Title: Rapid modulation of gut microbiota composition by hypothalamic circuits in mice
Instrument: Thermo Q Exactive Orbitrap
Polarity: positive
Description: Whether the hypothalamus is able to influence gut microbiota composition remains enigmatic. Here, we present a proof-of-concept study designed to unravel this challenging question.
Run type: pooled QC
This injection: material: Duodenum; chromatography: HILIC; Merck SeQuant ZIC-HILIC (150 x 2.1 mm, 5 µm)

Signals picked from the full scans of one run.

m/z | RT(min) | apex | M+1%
71.037 | 9.31 | 2.8e5 | -
60.081 | 9.31 | 2.6e5 | -
336.158 | 9.31 | 2.0e5 | -
105.090 | 9.31 | 1.8e5 | -
363.169 | 9.31 | 1.7e5 | -
85.067 | 9.31 | 1.6e5 | -
172.956 | 9.31 | 1.4e5 | -
90.061 | 9.31 | 1.3e5 | -
73.034 | 9.31 | 1.2e5 | -
184.933 | 9.31 | 1.1e5 | -
183.035 | 9.31 | 1.0e5 | -
501.303 | 9.31 | 9.9e4 | -
166.072 | 9.31 | 8.5e4 | -
126.036 | 9.31 | 7.7e4 | -
81.064 | 9.31 | 7.3e4 | -
821.070 | 9.31 | 6.9e4 | -
86.024 | 9.31 | 4.9e4 | -
177.043 | 9.36 | 1.4e6 | -
179.040 | 9.36 | 1.2e6 | -
304.186 | 9.36 | 6.6e5 | 15
329.127 | 9.36 | 3.1e5 | -
83.081 | 9.36 | 2.5e5 | -
76.075 | 9.36 | 1.8e5 | -
707.075 | 9.36 | 1.4e5 | -
128.082 | 9.36 | 1.2e5 | -
552.059 | 9.36 | 8.6e4 | -
96.057 | 9.36 | 7.0e4 | -
158.096 | 9.36 | 6.2e4 | -
713.067 | 9.42 | 1.3e6 | -
61.040 | 9.42 | 1.1e6 | -
715.063 | 9.42 | 1.0e6 | -
105.042 | 9.42 | 6.0e5 | -
709.072 | 9.42 | 5.1e5 | -
167.048 | 9.42 | 4.6e5 | -
434.206 | 9.42 | 4.0e5 | -
181.038 | 9.42 | 4.0e5 | -
283.050 | 9.42 | 1.6e5 | -
124.040 | 9.42 | 7.2e4 | -
446.052 | 9.42 | 6.4e4 | -
456.281 | 9.53 | 1.1e6 | 23
377.185 | 9.53 | 9.9e5 | -
202.118 | 9.53 | 9.3e5 | 10
614.350 | 9.53 | 5.6e5 | -
142.117 | 9.53 | 4.8e5 | -
117.102 | 9.53 | 4.0e5 | -
417.234 | 9.53 | 3.2e5 | -
346.197 | 9.53 | 2.9e5 | -
262.147 | 9.53 | 2.3e5 | -
318.147 | 9.53 | 1.5e5 | -
174.112 | 9.53 | 1.3e5 | -
186.112 | 9.53 | 1.2e5 | -
142.111 | 9.53 | 1.2e5 | -
147.121 | 9.53 | 7.2e4 | -
190.120 | 9.53 | 6.2e4 | -
118.052 | 9.58 | 1.4e6 | -
239.052 | 9.58 | 1.3e6 | -
86.096 | 9.58 | 1.0e6 | -
215.139 | 9.58 | 8.5e5 | -
423.260 | 9.58 | 6.6e5 | 27
397.244 | 9.58 | 4.2e5 | -
118.078 | 9.58 | 3.7e5 | -
330.202 | 9.58 | 3.5e5 | -
477.281 | 9.58 | 2.7e5 | -
338.171 | 9.58 | 2.2e5 | -
543.313 | 9.58 | 2.0e5 | -
391.198 | 9.58 | 1.6e5 | -
350.171 | 9.58 | 1.4e5 | -
613.354 | 9.58 | 1.3e5 | -
527.318 | 9.58 | 1.2e5 | -
151.096 | 9.58 | 1.1e5 | -
179.064 | 9.58 | 1.0e5 | -
132.062 | 9.58 | 9.6e4 | -
333.185 | 9.58 | 9.3e4 | -
93.045 | 9.58 | 8.5e4 | -
104.071 | 9.58 | 6.9e4 | -
107.060 | 9.58 | 6.3e4 | -
758.569 | 9.63 | 7.2e5 | 54
136.043 | 9.63 | 7.1e5 | -
159.113 | 9.63 | 7.0e5 | -
416.250 | 9.63 | 4.6e5 | -
123.103 | 9.63 | 4.4e5 | -
446.260 | 9.63 | 3.2e5 | 25
787.604 | 9.63 | 2.5e5 | -
782.568 | 9.63 | 2.4e5 | 48
96.081 | 9.63 | 2.1e5 | -
383.228 | 9.63 | 2.0e5 | -
322.143 | 9.63 | 2.0e5 | -
382.197 | 9.63 | 1.9e5 | -
116.107 | 9.63 | 1.7e5 | -
363.169 | 9.63 | 1.6e5 | -
409.208 | 9.63 | 9.3e4 | -
378.166 | 9.63 | 8.6e4 | -
513.303 | 9.63 | 8.3e4 | -
810.598 | 9.63 | 8.2e4 | -
514.285 | 9.63 | 7.9e4 | -
212.149 | 9.63 | 7.8e4 | -
359.228 | 9.68 | 1.5e6 | -
387.223 | 9.68 | 1.4e6 | 21
247.129 | 9.68 | 7.6e5 | -
304.186 | 9.68 | 5.9e5 | -
276.134 | 9.68 | 5.5e5 | -
520.276 | 9.68 | 4.7e5 | -
318.166 | 9.68 | 4.5e5 | -
405.234 | 9.68 | 4.1e5 | -
286.176 | 9.68 | 4.1e5 | 19
644.361 | 9.68 | 3.8e5 | -
431.250 | 9.68 | 3.7e5 | -
520.508 | 9.68 | 3.3e5 | 42
587.339 | 9.68 | 3.1e5 | -
460.276 | 9.68 | 2.3e5 | -
150.112 | 9.68 | 2.3e5 | -
461.260 | 9.68 | 2.3e5 | -
703.319 | 9.68 | 2.3e5 | -
217.154 | 9.68 | 1.7e5 | -
194.117 | 9.68 | 1.5e5 | -
201.123 | 9.68 | 1.4e5 | -
111.055 | 9.68 | 1.2e5 | -
488.270 | 9.68 | 1.1e5 | -
517.298 | 9.68 | 1.0e5 | -
784.580 | 9.68 | 9.4e4 | -
557.328 | 9.68 | 8.2e4 | -
312.191 | 9.68 | 8.2e4 | -
171.113 | 9.68 | 8.0e4 | -
474.255 | 9.68 | 7.4e4 | -
125.071 | 9.68 | 6.6e4 | -
102.128 | 9.68 | 5.9e4 | -
100.039 | 9.68 | 5.5e4 | -
613.282 | 9.74 | 1.2e6 | 28
336.158 | 9.74 | 9.6e5 | -
272.160 | 9.74 | 8.5e5 | -
472.276 | 9.74 | 8.3e5 | -
182.985 | 9.74 | 6.6e5 | -
83.058 | 9.74 | 6.3e5 | -
64.016 | 9.74 | 6.1e5 | -
361.208 | 9.74 | 6.1e5 | -
357.213 | 9.74 | 5.5e5 | 23
376.186 | 9.74 | 5.2e5 | -
399.271 | 9.74 | 4.1e5 | -
488.250 | 9.74 | 3.7e5 | 36
458.261 | 9.74 | 3.6e5 | -
486.291 | 9.74 | 2.7e5 | -
490.287 | 9.74 | 2.6e5 | -
401.239 | 9.74 | 2.1e5 | -
187.108 | 9.74 | 2.1e5 | -
83.064 | 9.74 | 2.0e5 | -
126.055 | 9.74 | 1.9e5 | -
173.128 | 9.74 | 1.6e5 | -
492.245 | 9.74 | 1.4e5 | -
83.066 | 9.74 | 1.2e5 | -
168.123 | 9.74 | 8.7e4 | -
143.081 | 9.74 | 7.1e4 | -
127.086 | 9.74 | 7.1e4 | -
125.076 | 9.74 | 6.9e4 | -
81.026 | 9.74 | 6.8e4 | -
79.043 | 9.74 | 5.5e4 | -
172.133 | 9.74 | 5.4e4 | -
144.982 | 9.79 | 1.7e6 | 6
343.197 | 9.79 | 8.7e5 | 15
148.060 | 9.79 | 7.8e5 | -
102.091 | 9.79 | 7.3e5 | -
141.066 | 9.79 | 6.3e5 | -
332.181 | 9.79 | 5.9e5 | -
334.197 | 9.79 | 5.2e5 | -
142.123 | 9.79 | 4.4e5 | -
462.238 | 9.79 | 3.8e5 | -
292.132 | 9.79 | 3.4e5 | -
88.039 | 9.79 | 2.8e5 | -
116.082 | 9.79 | 2.7e5 | -
531.312 | 9.79 | 2.4e5 | -
120.056 | 9.79 | 2.3e5 | -
88.112 | 9.79 | 2.3e5 | -
348.158 | 9.79 | 2.1e5 | -
139.050 | 9.79 | 2.0e5 | -
81.047 | 9.79 | 1.5e5 | -
409.244 | 9.79 | 1.4e5 | -
502.287 | 9.79 | 1.3e5 | -
441.216 | 9.79 | 1.3e5 | -
448.220 | 9.79 | 1.3e5 | -
487.286 | 9.79 | 1.3e5 | -
197.001 | 9.79 | 1.2e5 | -
106.052 | 9.79 | 1.1e5 | -
224.012 | 9.79 | 1.0e5 | -
518.281 | 9.79 | 7.4e4 | -
442.266 | 9.79 | 7.1e4 | -
261.144 | 9.85 | 1.4e6 | -
295.128 | 9.85 | 8.9e5 | -
587.303 | 9.85 | 7.3e5 | -
331.197 | 9.85 | 7.1e5 | 16
198.097 | 9.85 | 6.0e5 | -
447.244 | 9.85 | 5.2e5 | -
430.265 | 9.85 | 3.6e5 | -
168.066 | 9.85 | 2.9e5 | -
407.194 | 9.85 | 2.6e5 | -
454.266 | 9.85 | 1.8e5 | -
344.181 | 9.85 | 1.6e5 | -
413.239 | 9.85 | 1.6e5 | -
476.271 | 9.85 | 1.1e5 | -
191.105 | 9.90 | 1.5e6 | -
419.250 | 9.90 | 2.0e5 | -
324.155 | 9.96 | 6.8e5 | -
